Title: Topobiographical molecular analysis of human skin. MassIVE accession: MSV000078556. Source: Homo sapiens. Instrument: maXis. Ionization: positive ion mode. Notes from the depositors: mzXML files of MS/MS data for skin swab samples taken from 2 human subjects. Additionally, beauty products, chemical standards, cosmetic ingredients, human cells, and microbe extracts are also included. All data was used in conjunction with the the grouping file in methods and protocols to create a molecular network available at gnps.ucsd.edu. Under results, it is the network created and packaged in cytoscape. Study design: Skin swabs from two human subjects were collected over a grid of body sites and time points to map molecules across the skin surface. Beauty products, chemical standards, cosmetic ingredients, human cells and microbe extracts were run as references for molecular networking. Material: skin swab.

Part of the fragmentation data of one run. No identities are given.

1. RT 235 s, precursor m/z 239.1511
strong (>30%): 163.0753 105.0329
medium (5-30%): 164.0766 106.0376 181.1213 201.1276 194.1508 221.1525 237.1059 150.0525 160.9908 162.0952 160.1267 223.0608
weak (<5%): 107.0371 107.0844 111.1216 137.0557 142.0515 148.1152 161.0943 133.1019

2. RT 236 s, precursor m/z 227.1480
strong (>30%): 149.0609 105.0320 218.1223 145.1011 205.1146 194.0899
medium (5-30%): 158.0552 193.0802 208.0926 224.1133 171.0712 185.0942 195.1440 211.0198 124.0533 151.0528 169.1212 192.0896 219.1140 109.0729 126.1036 138.9828

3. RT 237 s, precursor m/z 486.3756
strong (>30%): 147.1022 103.0741 484.2968
medium (5-30%): 191.1214 104.0781 133.0881 279.1743 239.1112 117.0894 161.1236 431.6886 432.3250 144.0921 146.0943 261.1048 483.1927 149.0532 299.1021 361.1040 368.7613 391.0979 103.0351

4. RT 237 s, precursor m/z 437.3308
strong (>30%): 227.1254 435.2292 435.2809
medium (5-30%): 342.1539 435.1575 189.1112 255.0995 146.0655 249.1641 257.0499 268.0907 307.1749 397.1828 129.0771 141.0887 233.0818 319.1517 332.6873 149.0980 156.0766 239.1696 314.2263

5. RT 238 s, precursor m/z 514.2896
strong (>30%): 497.2126 462.2645 219.0769
medium (5-30%): 281.1128 463.2694 155.0680 323.1746 498.2182 217.1068 323.0724 175.0478 435.1772 499.2967 279.1510 480.2778 220.0821 415.2168 278.0790 337.2503 511.3136 101.0612 195.0357

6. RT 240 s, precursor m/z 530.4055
strong (>30%): 103.0758 147.1014 261.1077 163.0747 311.0568 191.0153 291.1551 235.1491 227.1643
medium (5-30%): 293.0481 150.9857 470.7387 131.0362 341.6611 175.0932 182.0607 511.3031 171.0991 201.1106 513.3198 105.0292 117.0915

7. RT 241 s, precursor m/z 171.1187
strong (>30%): 101.0237 111.0445 107.0861 125.0961 99.0443 115.0387
medium (5-30%): 135.0818 129.0559 105.0356 97.0269 105.0714 109.0625 100.0478 93.0704 94.0720 131.1082 109.1031 91.0509 96.0298 137.0556 97.1009 153.0920

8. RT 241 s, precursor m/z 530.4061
strong (>30%): 147.1016 171.1006 261.1096 191.1259 415.1615 262.1157 265.1621 103.0756 177.1103 473.2994 513.3263 181.0614 185.0103 227.1266 299.1328 368.2344 495.3263 269.1823 515.2593 518.0071 109.0999 367.2049

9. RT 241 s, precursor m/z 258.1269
strong (>30%): 163.0752 105.0334 239.1264
medium (5-30%): 164.0781 240.1289
weak (<5%): 178.9996 106.0376 165.0817 241.1409 117.0953 180.0061 217.0853 234.1197 226.1089 163.1449

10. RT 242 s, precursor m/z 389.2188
strong (>30%): 267.1182 155.0699 173.0759 261.1302 333.2424 224.2116 111.0441 268.1458 181.1231 183.1332 191.1071 352.2227 95.0911 269.1433 111.0756 131.0886 355.2376 101.0623 159.0742 168.0782 211.0517 236.0831

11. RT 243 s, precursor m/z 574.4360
strong (>30%): 337.1029 261.1094 358.0753 103.0760 141.1146 340.0677
medium (5-30%): 147.1015 338.1099 337.1965 262.1144 191.1273 251.0730 133.0870 105.0327 473.2922 187.1233 144.0922 244.0696 356.1415 230.1122 118.0704 239.0929

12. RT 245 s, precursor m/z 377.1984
strong (>30%): 258.1010
medium (5-30%): 259.1030 160.9902 178.9984 277.0711 375.2157 295.0851 197.0222 361.2397 197.0833
weak (<5%): 109.0978 105.0314 215.0206 239.1265 106.0724 206.0668 313.1006 360.2661 368.8567 149.0701 154.0710 195.0300

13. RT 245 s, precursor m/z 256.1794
strong (>30%): 163.0756
medium (5-30%): 105.0340 164.0770 117.0907 239.1263
weak (<5%): 197.0824 106.0363 123.0441 206.0897 179.0035

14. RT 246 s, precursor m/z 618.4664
strong (>30%): 379.1810 91.0534 103.0744 261.1061 399.8878 600.5645 377.1602 308.1304 473.2745 109.0708 133.0858 237.0434 363.2343 587.0314 611.1208 113.0604 119.0858 131.0828 147.1002 157.1017 168.9863 174.0697

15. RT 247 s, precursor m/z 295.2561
strong (>30%): 277.2164
medium (5-30%): 151.1098 278.2206 259.2064 275.2041 125.0967 189.1102 159.1143 113.0976 115.0530 149.1321 121.1012 161.1359 95.0853 133.0973 135.1143 149.0960 139.1114 165.1303 171.1024 137.1020 105.0711

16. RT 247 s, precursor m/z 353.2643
strong (>30%): 289.1123 322.1167
medium (5-30%): 351.2128 173.0798 267.0946 181.0647 273.0643 163.0257 113.0588 261.1054 300.1055 214.0803 155.0695 236.0778 245.0828 100.9915 141.0198 291.1130 151.1139 186.0531 291.0787 114.9947

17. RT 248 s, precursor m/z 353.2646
strong (>30%): 289.1117 351.2119
medium (5-30%): 245.0857 300.1045 111.0441 173.0850 181.0593 322.1134 333.2077 155.1051 145.0165 254.0685 215.0333 277.2044 336.2582 121.0685 270.1064 323.1175 139.0719 143.0938 163.0720 270.0836

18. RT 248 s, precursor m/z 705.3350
strong (>30%): 251.0808 273.0632 163.0266
medium (5-30%): 95.0833 375.2128 292.0772 229.0772 291.0688 702.4406 178.0959 252.0852 353.2280 407.1571 413.0358 477.9057 209.0862 475.2795 538.1981 674.7523 95.0504 395.2455 693.8771

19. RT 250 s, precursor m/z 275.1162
strong (>30%): 173.0954 121.1014 191.1041 192.1089 145.0676 108.0537 131.0841 107.0465 123.1205 135.1156 149.0958 175.0681 125.0986 163.1109 213.1627 214.0694 233.1261 265.1105 187.0797 109.0663 119.0815 135.0809

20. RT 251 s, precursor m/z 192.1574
strong (>30%): 119.0491
medium (5-30%): 120.0525 105.0320 91.0555
weak (<5%): 100.0769 130.0412 149.9673 135.1158 166.0556 177.0573 109.1041 111.0789 98.9590 107.0515 125.0230 176.0956 103.0573 155.1069 173.1528 182.1548 109.0314 112.0058

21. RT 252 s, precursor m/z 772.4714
strong (>30%): 433.2027 155.0706 261.1281 111.0431 323.1699 173.0805 649.3050
medium (5-30%): 755.3699 107.0487 478.2288 105.0707 539.2703 245.1282 462.6721 693.3411 418.1552 477.1843 131.0850 133.0652 173.1031 315.1222 491.7883

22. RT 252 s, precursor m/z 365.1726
strong (>30%): 363.1839
medium (5-30%): 245.1287 283.2520 253.1312 148.0862 180.0889 230.1483 294.2117 240.1762 328.2774 345.2725 347.1975 349.1955 111.0818 155.0970 163.9866 167.0666 186.1344 218.9816 267.1637 333.1480 333.2097

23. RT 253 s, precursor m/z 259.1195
strong (>30%): 163.0745 105.0408 103.0755 121.0663 135.1166 165.0790 185.1537 187.0932 217.1026 139.0719 187.1694 146.1015 195.1439 221.0313 239.1635 184.1432 231.1780 100.0796 115.0693 145.0436 178.9992 185.0482

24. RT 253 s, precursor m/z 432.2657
strong (>30%): 235.1325 295.1535
medium (5-30%): 236.1355 430.2712 245.1371 415.2288 119.0851 227.1312 246.1445 386.2842 247.1469 175.1075 311.2271 397.2192 133.0285 310.1161 111.0455 142.0823 176.1124 125.0953 310.1826 310.6696

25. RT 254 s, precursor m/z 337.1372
strong (>30%): 335.1841 335.2225 125.0963 301.2206 335.1449 151.9681 286.1776 303.1968 199.1080 149.1357 95.0872 149.0944 219.1228 231.0904 257.9848 93.0699 151.0430 163.1094 212.1043 159.0341 177.1420 180.0723

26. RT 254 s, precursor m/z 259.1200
strong (>30%): 164.0771 145.0244 255.0856 149.0969 225.0878 175.1391 89.0628 163.0750 103.0714 127.0834 175.0707 217.1460 106.0368 137.0511 143.0890 202.0818 219.0552 227.0614 130.0820 148.0838 201.0881 221.1052

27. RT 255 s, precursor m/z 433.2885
strong (>30%): 245.1391 227.1277 217.1426 415.2315
medium (5-30%): 397.2217 199.1332 239.1253 246.1451 125.0928 416.2324 189.1112 235.1299 171.1001 228.1294 388.2954 225.0311 417.1963 241.1245 236.1290 107.0835 218.1434 93.0431

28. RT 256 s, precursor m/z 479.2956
strong (>30%): 217.1068 201.1123 157.0854 261.1097 263.1494 433.2042 111.0445 155.0712
medium (5-30%): 477.2820 173.0810 218.1101 443.2716 262.1179 434.2144 418.2137 202.1173 264.1581 127.0737 156.0699 479.3001 417.2114 158.0877

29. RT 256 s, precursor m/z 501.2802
strong (>30%): 261.1099
medium (5-30%): 262.1121 177.1127 337.1015 239.0888 155.1019 227.1257 263.1536 279.1663
weak (<5%): 499.3177 498.1956 133.0894 209.1552 313.2050 221.1479 137.1348 291.2011 260.7514 171.8575 201.1106 301.1535 168.1039

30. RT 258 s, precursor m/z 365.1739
strong (>30%): 363.2136 348.2515 363.1785 363.1451 149.0289 179.0711 350.2373 99.0460 161.0842 197.0122 207.1443 291.1944 347.2186 141.0958 198.1441 237.0128 271.1630 329.2220 164.0732 171.1033 193.1237 216.0199

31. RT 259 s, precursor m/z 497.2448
strong (>30%): 261.1094
medium (5-30%): 108.0578 164.1140 262.1161 437.1802 425.2763 327.1473 337.1071 139.0766 262.1533 188.1091 278.1321 177.1261 229.1540 304.1888 477.3234 187.1096 193.1133 257.0978 418.7125 88.0039 358.2231

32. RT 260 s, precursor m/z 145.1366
strong (>30%): 103.0758 117.0895 109.1013 115.0773
medium (5-30%): 127.1099 129.0500 118.0639 119.0923 104.0771

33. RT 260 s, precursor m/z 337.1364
strong (>30%): 335.1760 319.1986 335.2169 156.0780 110.0718 207.1345 145.0987 211.0981 172.1130 303.1612 196.0839 256.1326 319.1742 95.0597 243.1001 305.6747 220.2604 257.1583 209.1224 277.1330 91.0554 212.0968

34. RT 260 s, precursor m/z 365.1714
strong (>30%): 363.2069 327.1815 363.1811 183.0666 201.0841 214.0897 93.0680 311.0517 237.0944 345.1992 113.0985 116.0546 161.1246 240.1053 258.1221 284.1362 291.1943 147.0114 169.0849 209.1207 231.1478 125.0953

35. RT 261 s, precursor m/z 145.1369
strong (>30%): 103.0760 117.0908 109.1018
medium (5-30%): 115.0761 118.0968 127.1114 99.0806 107.0857 105.0705 104.0769 135.0750 116.0803 115.0532 143.0866 143.1080
weak (<5%): 91.0572 102.9342 125.0966 110.0094 116.8399 110.1064

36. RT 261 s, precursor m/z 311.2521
strong (>30%): 293.2103
medium (5-30%): 275.2004 181.1182 294.2143 107.0486 211.1338 183.0682 277.2105 125.0953 163.1094 139.1109 193.1176 107.0848 151.1115 257.1868 185.1311 189.1170 135.1189 195.1326 265.0899 223.1343 145.1250

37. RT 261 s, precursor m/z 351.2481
strong (>30%): 349.1947 191.0603 175.1627 238.1682 147.9918 149.1308 169.0591 273.0324
medium (5-30%): 159.1193 319.1659 135.9708 185.1189 286.0959 109.0498 119.0749 121.1023 133.1005 202.9702 205.1088 293.1758 177.1287 203.1459

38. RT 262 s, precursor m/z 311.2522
strong (>30%): 293.2110 294.2130 139.1110
medium (5-30%): 276.2038 275.2009 291.1949 155.1055 151.1128 257.1874 149.1306 163.1131 177.1275 223.1350 189.1142 277.2196 133.0659 137.0944 201.0775 273.1853 195.1384 109.0991 107.0851

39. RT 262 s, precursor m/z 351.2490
strong (>30%): 349.1967 277.2161 251.1546 285.1357 157.0792 165.0654 301.0272 313.1931 207.1013 214.0430 129.0703 143.1080 175.1442 195.0966 236.0952 237.1106 297.1827 97.1044 161.0942 163.1144 219.1391 221.1642

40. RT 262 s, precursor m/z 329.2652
strong (>30%): 293.2101 149.0596 157.1217
medium (5-30%): 155.1056 311.2220 294.2160 275.2024 139.1110 211.1303 195.1363 193.1228 173.1159 151.1112 312.2256 179.1040 105.0298 109.0998 177.1261 125.0983 158.1278 277.2146 135.0773

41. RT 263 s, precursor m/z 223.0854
strong (>30%): 207.0325 209.0141
medium (5-30%): 208.0364 118.9960 133.0174 191.0044 210.0153 195.7832 164.9888 169.0177 203.1119 206.1667 124.9451 142.9701 193.9937 193.0939 196.9755 202.0732 209.0516 125.0652 134.0187 138.0210

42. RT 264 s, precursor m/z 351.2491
strong (>30%): 349.1998 183.1002
medium (5-30%): 190.1007 337.2359 347.2000 96.0922 153.0903 160.0914 277.1811 117.0248 151.0723 151.1163 169.0875 191.1042 267.0888 309.1049 345.1172 147.1151 269.0845 295.1673 331.1910 121.1057

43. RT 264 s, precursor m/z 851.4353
strong (>30%): 689.3318 457.2786 690.3369 435.1118 417.1006
medium (5-30%): 458.2764 847.3917 619.3261 177.0969 243.0531 365.1086 193.1271 569.2943 255.0401 735.3387 438.5235 620.3297 459.2644 499.2889 417.0617 848.4056 717.3228

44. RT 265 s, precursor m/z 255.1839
strong (>30%): 163.0756
medium (5-30%): 105.0331 219.2070 111.0776 220.2121 97.0653 149.0604 129.0884 164.0798 163.1119 177.0871 121.0998 149.1328 193.1232 218.0704 211.0631 235.2071 237.1199 241.1341 117.0900 195.1745 221.2146

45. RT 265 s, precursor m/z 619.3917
strong (>30%): 457.2761 255.2309 133.0844 177.1103
medium (5-30%): 203.0526 146.0943 199.1252 221.1368 102.0682 351.2152 441.2508 458.2788 164.0630 295.2234 311.1892 313.2050 365.1009 459.2626 617.3359 257.2343 137.0533 254.1412

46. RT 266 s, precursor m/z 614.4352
strong (>30%): 255.2324 256.2332
medium (5-30%): 163.0601 273.2421 237.2218 127.0387 325.1124 133.0852 145.0489
weak (<5%): 435.3000 199.1299 257.2385 135.1166 274.2416 102.0669 561.3721 111.1184 177.1120 168.1061 164.0630 239.1748 243.1629

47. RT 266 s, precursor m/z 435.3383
strong (>30%): 255.2321 237.2196 219.2111
medium (5-30%): 256.2323 433.2559 199.1706 307.0459 185.1577 425.1572 238.2257 273.2492 96.0844 127.0453 146.1327 179.0897 356.1149 145.0819 157.1204 376.6532 401.2221 161.1119 220.2092

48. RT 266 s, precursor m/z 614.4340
strong (>30%): 255.2314 163.0598 256.2312
medium (5-30%): 273.2402 146.0966 283.1414 250.8175 435.2984 611.3289 105.0673 261.1106 325.1096 419.2779 561.3794 221.1359 394.8776 351.2052 377.1912 109.1040 186.1153 102.0645 275.2215

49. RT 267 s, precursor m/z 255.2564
strong (>30%): 163.0750
medium (5-30%): 164.0799 105.0326 149.1356 117.0893 149.0603 175.1476 111.0692 183.1193 102.8898 169.0926 181.1568 195.1355 219.2094 95.0813 139.0531 213.9237 82.9727 111.0859 167.1413 180.1102 217.0761

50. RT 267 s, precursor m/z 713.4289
strong (>30%): 261.0595
medium (5-30%): 441.1239 423.1125 279.0700 127.0390 405.1029 255.2312 135.0289 442.1268 424.1188 262.0654 263.0625 406.1055 145.0509 173.0446 443.1124
weak (<5%): 137.0603 243.0500 196.0337 402.2369 307.0999 147.1126

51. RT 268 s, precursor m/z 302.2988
strong (>30%): 266.2473 267.2504
medium (5-30%): 236.2372 284.2568 264.2338 183.1738 179.0736 248.2335 106.0648 285.2627 234.2176 249.2171 268.2538 227.0657 121.1056 236.1074 109.1031 223.1175 183.0655 196.1534
weak (<5%): 112.0839 113.0631

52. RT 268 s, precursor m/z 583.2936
strong (>30%): 133.0856 177.1131 155.1007 102.0660 124.0795 221.1390 365.1367
medium (5-30%): 129.0657 190.1179 128.0615 146.0934 199.1242 176.0981 522.2015 581.3612 232.1281 525.9521 212.1129 523.2036 134.0916 223.7879 480.4907

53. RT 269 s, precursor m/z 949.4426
strong (>30%): 689.3353 435.1110 690.3372 457.2780 459.2772 417.1005 203.0487 345.1394 326.1931 495.0838 219.1364 245.0617 255.0518 717.3245 805.3423 356.4264 226.2207 243.1775 646.7908 662.0551 750.2278 884.6859

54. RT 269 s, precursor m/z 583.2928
strong (>30%): 581.3591 155.0970 188.0981 146.0974 133.0820 193.1216 581.2224 102.0667 331.1585 222.1412 124.0829 421.2550 168.1116 283.1784 257.1245 406.2187 455.2687
medium (5-30%): 134.0901 187.0986 229.0696 261.1152 335.1761

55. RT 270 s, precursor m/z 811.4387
strong (>30%): 233.0288 359.0600 377.0730 503.1093 243.0498 521.1121 539.1233
medium (5-30%): 127.0387 253.0701 360.0678 205.0343 215.0153 109.0288 361.0609 145.0502 117.0179 504.1073 99.0066 234.0311 378.0786 255.2316 244.0538

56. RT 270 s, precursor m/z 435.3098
strong (>30%): 433.2523 245.1342 417.2635 359.1832 264.1335 277.1457 156.1362 211.0948
medium (5-30%): 356.2462 387.2028 247.1706 157.1041 338.1603 221.1406 247.0937 276.9990 333.1950 119.0844 211.0428 229.1448 283.1716 145.1106

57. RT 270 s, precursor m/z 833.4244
strong (>30%): 689.3365 457.2815 690.3311 435.1129 458.2801 417.0971
medium (5-30%): 569.2996 619.3151 225.1294 119.0836 620.3337 203.0482 243.0556 360.0663 463.1040 477.0408 635.2977 525.1877 599.2300 476.2464 642.3203 717.3341

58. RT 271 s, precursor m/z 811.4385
strong (>30%): 233.0294 359.0619 377.0720 243.0508 539.1235 503.0985
medium (5-30%): 521.1110 145.0502 540.1266 215.0154 360.0658 255.2328 127.0386 117.0160 234.0310 378.0735 261.0619 504.1051 109.0268 387.0909 97.0267 99.0087

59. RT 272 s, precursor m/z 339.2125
strong (>30%): 337.1048
medium (5-30%): 337.2003 147.1198 337.1570 240.1174 123.0785 145.1033 195.1827 309.1712 323.2316 332.7196 256.2725 305.2575 107.0523 185.0481 179.1082 197.0483 255.2072 207.1012 279.0943 281.1709 321.1081

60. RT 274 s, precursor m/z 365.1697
strong (>30%): 363.2547 363.2138 185.0698 126.0499 219.0698 240.2317 143.1127 328.1497 244.0713 221.1183 308.2784 139.0812 221.1968 236.1533 75.9972 117.0743 307.2668 226.0970 313.0994 127.0565 143.0818 201.1079
